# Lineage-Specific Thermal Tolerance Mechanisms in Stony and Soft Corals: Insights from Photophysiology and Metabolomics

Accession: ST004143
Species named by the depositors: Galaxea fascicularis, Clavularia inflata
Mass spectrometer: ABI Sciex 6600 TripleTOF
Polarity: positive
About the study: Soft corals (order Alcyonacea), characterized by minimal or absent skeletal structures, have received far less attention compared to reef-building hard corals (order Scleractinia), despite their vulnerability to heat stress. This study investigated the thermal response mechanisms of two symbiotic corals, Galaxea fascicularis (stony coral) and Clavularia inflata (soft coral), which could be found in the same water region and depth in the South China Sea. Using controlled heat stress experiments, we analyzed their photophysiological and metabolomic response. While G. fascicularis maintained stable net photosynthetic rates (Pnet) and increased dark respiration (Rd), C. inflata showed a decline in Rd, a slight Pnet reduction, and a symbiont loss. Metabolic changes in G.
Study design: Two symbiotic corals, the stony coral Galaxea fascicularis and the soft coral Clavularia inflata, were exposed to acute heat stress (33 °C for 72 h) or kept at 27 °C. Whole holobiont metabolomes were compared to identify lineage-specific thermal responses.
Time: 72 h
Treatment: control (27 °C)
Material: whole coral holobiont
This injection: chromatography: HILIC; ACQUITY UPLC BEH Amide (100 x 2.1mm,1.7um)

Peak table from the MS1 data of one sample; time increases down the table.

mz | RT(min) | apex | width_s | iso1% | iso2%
592.610 | 5.69 | 1.5e6 | 5 | - | -
550.677 | 5.69 | 1.2e6 | 5 | - | -
157.097 | 5.69 | 1.2e6 | 5 | - | -
132.077 | 5.70 | 1.2e7 | 3 | - | -
232.110 | 5.70 | 8.0e6 | 5 | - | -
234.107 | 5.70 | 2.3e6 | 5 | - | -
454.698 | 5.70 | 1.9e6 | 7 | - | -
251.124 | 5.70 | 1.8e6 | 3 | - | -
215.139 | 5.70 | 1.8e6 | 3 | - | -
299.183 | 5.70 | 1.4e6 | 5 | - | -
168.113 | 5.70 | 1.2e6 | 5 | - | -
510.665 | 5.70 | 1.1e6 | 6 | - | -
205.137 | 5.71 | 2.8e6 | 17 | - | -
177.088 | 5.71 | 1.6e6 | 17 | - | -
103.050 | 5.71 | 1.2e6 | 13 | - | -
135.048 | 5.72 | 3.8e6 | 4 | - | -
90.055 | 5.72 | 1.2e6 | 5 | - | -
121.089 | 5.74 | 1.4e7 | 3 | 10 | -
148.076 | 5.74 | 3.6e6 | 3 | - | -
244.129 | 5.74 | 3.3e6 | 4 | - | -
120.081 | 5.74 | 2.9e6 | 4 | - | -
197.129 | 5.74 | 2.4e6 | 4 | - | -
276.155 | 5.74 | 1.9e6 | 3 | - | -
130.098 | 5.74 | 1.8e6 | 9 | - | -
182.058 | 5.74 | 1.8e6 | 5 | - | -
204.042 | 5.74 | 1.7e6 | 3 | - | -
97.040 | 5.74 | 1.2e6 | 28 | - | -
280.950 | 5.74 | 1.1e6 | 14 | - | -
167.083 | 5.75 | 5.5e6 | 4 | - | -
376.929 | 5.75 | 2.2e6 | 14 | - | -
200.128 | 5.75 | 2.0e6 | 9 | - | -
210.112 | 5.75 | 1.8e6 | 5 | - | -
298.813 | 5.75 | 1.3e6 | 11 | - | -
278.952 | 5.76 | 3.1e6 | 16 | - | -
184.133 | 5.77 | 3.7e6 | 5 | - | -
226.119 | 5.77 | 3.6e6 | 3 | - | -
186.123 | 5.77 | 2.7e6 | 3 | - | -
347.208 | 5.77 | 2.2e6 | 6 | - | -
142.086 | 5.77 | 1.9e6 | 3 | - | -
186.087 | 5.77 | 1.6e6 | 3 | - | -
182.118 | 5.78 | 5.6e6 | 4 | - | -
160.902 | 5.78 | 2.9e6 | 16 | - | -
196.097 | 5.78 | 2.3e6 | 4 | - | -
292.139 | 5.78 | 1.9e6 | 3 | - | -
117.055 | 5.79 | 3.9e6 | 4 | - | -
190.144 | 5.79 | 1.6e6 | 3 | - | -
170.058 | 5.80 | 9.9e6 | 4 | - | -
179.074 | 5.80 | 3.9e6 | 4 | - | -
102.091 | 5.81 | 1.2e7 | 3 | - | -
200.068 | 5.82 | 2.2e6 | 3 | - | -
163.110 | 5.83 | 1.0e7 | 4 | - | -
85.029 | 5.83 | 7.9e6 | 5 | - | -
233.150 | 5.86 | 1.6e7 | 3 | - | -
107.073 | 5.86 | 6.1e6 | 3 | - | -
203.139 | 5.86 | 4.9e6 | 3 | - | -
134.060 | 5.86 | 2.3e6 | 3 | - | -
191.074 | 5.87 | 4.2e6 | 3 | - | -
227.102 | 5.89 | 8.3e6 | 5 | - | -
185.092 | 5.89 | 7.9e6 | 4 | - | -
197.092 | 5.89 | 5.1e6 | 3 | - | -
199.108 | 5.89 | 5.1e6 | 5 | - | -
267.096 | 5.89 | 4.0e6 | 3 | - | -
137.071 | 5.89 | 3.1e6 | 4 | - | -
163.087 | 5.89 | 2.5e6 | 5 | - | -
184.084 | 5.90 | 7.6e6 | 5 | - | -
209.092 | 5.90 | 5.4e6 | 5 | - | -
217.119 | 5.90 | 2.5e6 | 5 | - | -
183.077 | 5.90 | 2.4e6 | 5 | - | -
161.063 | 5.91 | 7.1e6 | 4 | - | -
160.133 | 5.91 | 4.2e6 | 4 | - | -
155.082 | 5.91 | 3.0e6 | 5 | - | -
274.123 | 5.91 | 2.5e6 | 3 | - | -
114.066 | 5.91 | 1.8e6 | 18 | - | -
199.098 | 5.91 | 1.5e6 | 11 | - | -
159.077 | 5.92 | 1.2e7 | 4 | - | -
245.185 | 5.92 | 8.4e6 | 4 | - | -
101.071 | 5.92 | 3.8e6 | 19 | - | -
85.076 | 5.92 | 1.6e6 | 11 | - | -
214.143 | 5.93 | 3.4e6 | 9 | - | -
113.071 | 5.93 | 2.4e6 | 17 | - | -
195.076 | 5.93 | 2.1e6 | 3 | - | -
162.071 | 5.93 | 1.5e6 | 7 | - | -
96.045 | 5.93 | 1.3e6 | 12 | - | -
300.192 | 5.94 | 1.4e7 | 3 | - | -
183.113 | 5.94 | 3.0e6 | 3 | - | -
87.055 | 5.94 | 2.7e6 | 8 | - | -
171.113 | 5.94 | 1.9e6 | 5 | - | -
183.061 | 5.96 | 2.0e6 | 11 | - | -
200.103 | 5.96 | 1.6e6 | 3 | - | -
177.066 | 5.96 | 1.4e6 | 12 | - | -
132.066 | 5.96 | 1.3e6 | 7 | - | -
243.098 | 5.96 | 1.2e6 | 3 | - | -
88.076 | 5.97 | 3.3e6 | 11 | - | -
217.154 | 5.97 | 2.6e6 | 3 | - | -
131.129 | 5.97 | 2.3e6 | 21 | - | -
175.098 | 5.97 | 1.6e6 | 11 | - | -
182.092 | 5.97 | 1.5e6 | 8 | - | -
138.066 | 5.97 | 1.4e6 | 11 | - | -
159.067 | 5.97 | 1.4e6 | 12 | - | -
192.141 | 5.97 | 1.3e6 | 11 | - | -
163.073 | 5.97 | 1.3e6 | 8 | - | -
158.071 | 5.97 | 1.2e6 | 11 | - | -
140.093 | 5.97 | 1.2e6 | 13 | - | -
212.093 | 5.97 | 1.2e6 | 7 | - | -
329.058 | 5.98 | 1.5e7 | 9 | 13 | -
174.076 | 5.98 | 7.9e6 | 3 | - | -
128.071 | 5.98 | 3.5e6 | 9 | - | -
665.267 | 5.98 | 3.5e6 | 3 | - | -
125.071 | 5.98 | 2.6e6 | 17 | - | -
135.067 | 5.98 | 2.6e6 | 17 | - | -
161.082 | 5.98 | 2.6e6 | 14 | - | -
173.082 | 5.98 | 2.1e6 | 10 | - | -
540.219 | 5.98 | 2.0e6 | 11 | - | -
187.098 | 5.98 | 1.5e6 | 11 | - | -
164.081 | 5.98 | 1.4e6 | 7 | - | -
126.066 | 5.98 | 1.4e6 | 11 | - | -
429.188 | 5.98 | 1.1e6 | 5 | - | -
148.097 | 5.99 | 9.7e6 | 7 | 8 | -
192.114 | 5.99 | 6.9e6 | 11 | - | -
159.113 | 5.99 | 4.5e6 | 7 | - | -
177.087 | 5.99 | 3.3e6 | 10 | - | -
174.087 | 5.99 | 2.2e6 | 6 | - | -
216.123 | 5.99 | 2.2e6 | 4 | - | -
131.082 | 5.99 | 2.2e6 | 11 | - | -
181.100 | 5.99 | 1.8e6 | 4 | - | -
173.092 | 5.99 | 1.5e6 | 7 | - | -
136.062 | 5.99 | 1.4e6 | 7 | - | -
190.119 | 5.99 | 1.4e6 | 12 | - | -
157.061 | 5.99 | 1.4e6 | 6 | - | -
112.087 | 5.99 | 1.4e6 | 15 | - | -
101.079 | 5.99 | 1.1e6 | 9 | - | -
365.106 | 6.00 | 1.4e7 | 3 | 13 | -
381.079 | 6.00 | 1.3e7 | 3 | - | -
90.055 | 6.00 | 4.9e6 | 4 | - | -
200.032 | 6.00 | 3.2e6 | 7 | - | -
121.089 | 6.00 | 2.3e6 | 3 | - | -
99.067 | 6.00 | 2.1e6 | 11 | - | -
137.082 | 6.00 | 1.3e6 | 11 | - | -
244.093 | 6.00 | 1.3e6 | 6 | - | -
171.067 | 6.00 | 1.3e6 | 7 | - | -
425.114 | 6.00 | 1.3e6 | 3 | - | -
182.118 | 6.00 | 1.2e6 | 4 | - | -
98.071 | 6.01 | 6.5e6 | 42 | - | -
190.144 | 6.01 | 5.1e6 | 7 | - | -
110.071 | 6.01 | 4.8e6 | 16 | - | -
108.056 | 6.01 | 3.6e6 | 21 | - | -
111.067 | 6.01 | 3.6e6 | 15 | - | -
134.071 | 6.01 | 3.4e6 | 8 | - | -
192.108 | 6.01 | 2.3e6 | 14 | - | -
177.077 | 6.01 | 1.7e6 | 10 | - | -
115.050 | 6.01 | 1.2e6 | 11 | - | -
97.040 | 6.01 | 1.1e6 | 10 | - | -
473.213 | 6.01 | 1.1e6 | 4 | - | -
192.102 | 6.01 | 1.1e6 | 7 | - | -
163.079 | 6.02 | 7.7e6 | 10 | - | -
192.112 | 6.02 | 6.0e6 | 15 | - | -
114.091 | 6.02 | 5.2e6 | 8 | - | -
193.120 | 6.02 | 3.7e6 | 12 | - | -
184.058 | 6.02 | 2.6e6 | 13 | - | -
150.078 | 6.02 | 2.4e6 | 15 | - | -
120.056 | 6.02 | 2.1e6 | 10 | - | -
144.066 | 6.02 | 1.7e6 | 8 | - | -
148.087 | 6.02 | 1.6e6 | 12 | - | -
200.093 | 6.02 | 1.5e6 | 12 | - | -
127.073 | 6.02 | 1.4e6 | 9 | - | -
171.076 | 6.03 | 9.0e6 | 16 | - | -
275.124 | 6.03 | 5.0e6 | 4 | - | -
82.065 | 6.03 | 4.8e6 | 11 | - | -
100.051 | 6.03 | 4.7e6 | 10 | - | -
359.181 | 6.03 | 4.4e6 | 4 | - | -
112.062 | 6.03 | 3.7e6 | 15 | - | -
97.076 | 6.03 | 3.3e6 | 28 | - | -
95.061 | 6.03 | 2.7e6 | 13 | - | -
160.108 | 6.03 | 1.9e6 | 3 | - | -
136.087 | 6.03 | 1.9e6 | 11 | - | -
85.051 | 6.03 | 1.7e6 | 11 | - | -
235.129 | 6.03 | 1.5e6 | 5 | - | -
91.050 | 6.03 | 1.4e6 | 7 | - | -
165.088 | 6.03 | 1.3e6 | 7 | - | -
111.092 | 6.03 | 1.1e6 | 13 | - | -
117.066 | 6.04 | 6.2e6 | 4 | - | -
99.055 | 6.04 | 5.7e6 | 13 | - | -
188.128 | 6.04 | 3.4e6 | 19 | - | -
111.055 | 6.04 | 3.0e6 | 12 | - | -
87.055 | 6.04 | 2.7e6 | 8 | - | -
154.084 | 6.04 | 2.3e6 | 21 | - | -
164.093 | 6.04 | 2.2e6 | 11 | - | -
201.088 | 6.04 | 1.7e6 | 11 | - | -
186.077 | 6.04 | 1.5e6 | 10 | - | -
102.091 | 6.04 | 1.2e6 | 7 | - | -
214.109 | 6.04 | 1.2e6 | 7 | - | -
175.108 | 6.04 | 1.2e6 | 3 | - | -
230.114 | 6.04 | 1.1e6 | 6 | - | -
100.076 | 6.06 | 1.5e7 | 5 | - | -
118.086 | 6.06 | 6.0e6 | 17 | - | -
186.112 | 6.06 | 5.0e6 | 4 | - | -
122.071 | 6.06 | 4.7e6 | 15 | - | -
84.056 | 6.06 | 3.8e6 | 17 | - | -
176.092 | 6.06 | 3.6e6 | 9 | - | -
216.098 | 6.06 | 3.1e6 | 3 | - | -
